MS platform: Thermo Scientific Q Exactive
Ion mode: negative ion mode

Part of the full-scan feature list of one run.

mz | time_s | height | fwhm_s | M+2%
278.118 | 735 | 2.0e5 | 17 | -
327.088 | 735 | 1.9e5 | 22 | -
86.051 | 735 | 1.9e5 | 18 | -
365.140 | 735 | 1.8e5 | 8 | -
107.042 | 735 | 1.8e5 | 18 | -
130.041 | 735 | 1.7e5 | 19 | -
157.087 | 735 | 1.3e5 | 126 | -
372.160 | 735 | 1.0e5 | 8 | -
134.036 | 735 | 8.9e4 | 42 | -
379.383 | 735 | 8.5e4 | 10 | -
326.097 | 735 | 8.3e4 | 10 | -
301.123 | 735 | 4.2e4 | 14 | -
563.230 | 735 | 4.1e4 | 28 | -
345.161 | 735 | 4.0e4 | 19 | -
369.153 | 736 | 3.2e5 | 17 | -
239.077 | 736 | 3.0e5 | 19 | -
316.171 | 736 | 2.8e5 | 19 | -
261.092 | 736 | 2.2e5 | 14 | -
119.035 | 736 | 1.9e5 | 29 | -
229.066 | 736 | 1.9e5 | 25 | -
215.033 | 736 | 1.9e5 | 25 | -
413.116 | 736 | 1.8e5 | 21 | -
453.163 | 736 | 1.6e5 | 28 | -
430.177 | 736 | 1.5e5 | 14 | -
71.013 | 736 | 1.4e5 | 14 | -
156.066 | 736 | 1.3e5 | 17 | -
161.045 | 736 | 1.2e5 | 12 | -
402.108 | 736 | 1.0e5 | 6 | -
233.155 | 736 | 1.0e5 | 137 | -
373.125 | 736 | 9.6e4 | 17 | -
182.066 | 736 | 7.7e4 | 19 | -
89.015 | 737 | 2.3e5 | 19 | -
185.113 | 737 | 1.2e5 | 17 | -
169.087 | 737 | 1.1e5 | 6 | -
108.029 | 737 | 1.0e5 | 25 | -
114.056 | 737 | 8.8e4 | 8 | -
273.103 | 737 | 8.3e4 | 10 | -
343.074 | 737 | 8.2e4 | 27 | -
279.058 | 737 | 8.0e4 | 17 | -
281.037 | 737 | 7.6e4 | 14 | -
222.059 | 737 | 7.4e4 | 11 | -
168.066 | 737 | 7.2e4 | 19 | -
89.016 | 737 | 6.8e4 | 17 | -
77.015 | 739 | 3.8e5 | 40 | -
88.039 | 739 | 2.6e5 | 18 | -
219.010 | 739 | 2.1e5 | 18 | -
317.117 | 739 | 1.6e5 | 19 | -
152.055 | 739 | 1.5e5 | 21 | -
378.910 | 739 | 1.1e5 | 26 | -
138.067 | 739 | 8.3e4 | 24 | -
85.029 | 739 | 7.1e4 | 149 | -
159.066 | 739 | 7.1e4 | 26 | -
121.042 | 739 | 7.1e4 | 15 | -
73.996 | 739 | 6.3e4 | 17 | -
212.068 | 740 | 3.2e5 | 24 | -
183.060 | 740 | 2.8e5 | 27 | -
564.225 | 740 | 1.6e5 | 25 | -
211.073 | 740 | 1.6e5 | 26 | -
86.025 | 740 | 9.6e4 | 62 | -
380.153 | 740 | 9.6e4 | 20 | -
93.038 | 740 | 8.9e4 | 11 | -
376.142 | 740 | 6.3e4 | 7 | -
214.833 | 740 | 6.1e4 | 14 | -
107.053 | 740 | 5.4e4 | 24 | -
116.034 | 740 | 5.1e4 | 8 | -
147.039 | 740 | 5.0e4 | 70 | -
244.977 | 741 | 3.3e5 | 4 | -
118.082 | 741 | 2.8e5 | 10 | -
123.091 | 741 | 2.6e5 | 10 | -
152.046 | 741 | 2.0e5 | 24 | -
377.139 | 741 | 1.7e5 | 17 | -
243.082 | 741 | 1.4e5 | 21 | -
379.380 | 741 | 1.1e5 | 11 | -
137.027 | 741 | 1.0e5 | 21 | -
126.019 | 741 | 4.7e4 | 11 | -
172.142 | 741 | 4.2e4 | 49 | -
100.040 | 741 | 4.0e4 | 20 | -
242.052 | 741 | 3.9e4 | 17 | -
72.993 | 743 | 3.9e5 | 16 | -
165.019 | 743 | 2.8e5 | 8 | -
168.041 | 743 | 1.0e5 | 21 | -
212.835 | 743 | 6.0e4 | 7 | -
157.050 | 743 | 5.3e4 | 30 | -
130.134 | 743 | 5.3e4 | 24 | -
144.066 | 743 | 5.3e4 | 34 | -
213.186 | 743 | 5.1e4 | 67 | -
128.004 | 743 | 4.4e4 | 32 | -
261.083 | 743 | 4.0e4 | 10 | -
262.123 | 744 | 1.4e5 | 10 | -
322.144 | 744 | 1.1e5 | 10 | -
298.100 | 744 | 8.4e4 | 10 | -
331.097 | 744 | 6.8e4 | 11 | -
475.133 | 744 | 4.9e4 | 14 | -
400.155 | 744 | 4.2e4 | 24 | -
244.113 | 746 | 3.9e5 | 23 | -
185.158 | 746 | 1.8e5 | 16 | -
132.868 | 746 | 1.4e5 | 39 | -
207.058 | 746 | 7.8e4 | 18 | -
74.015 | 746 | 7.3e4 | 30 | -
166.026 | 746 | 6.2e4 | 20 | -
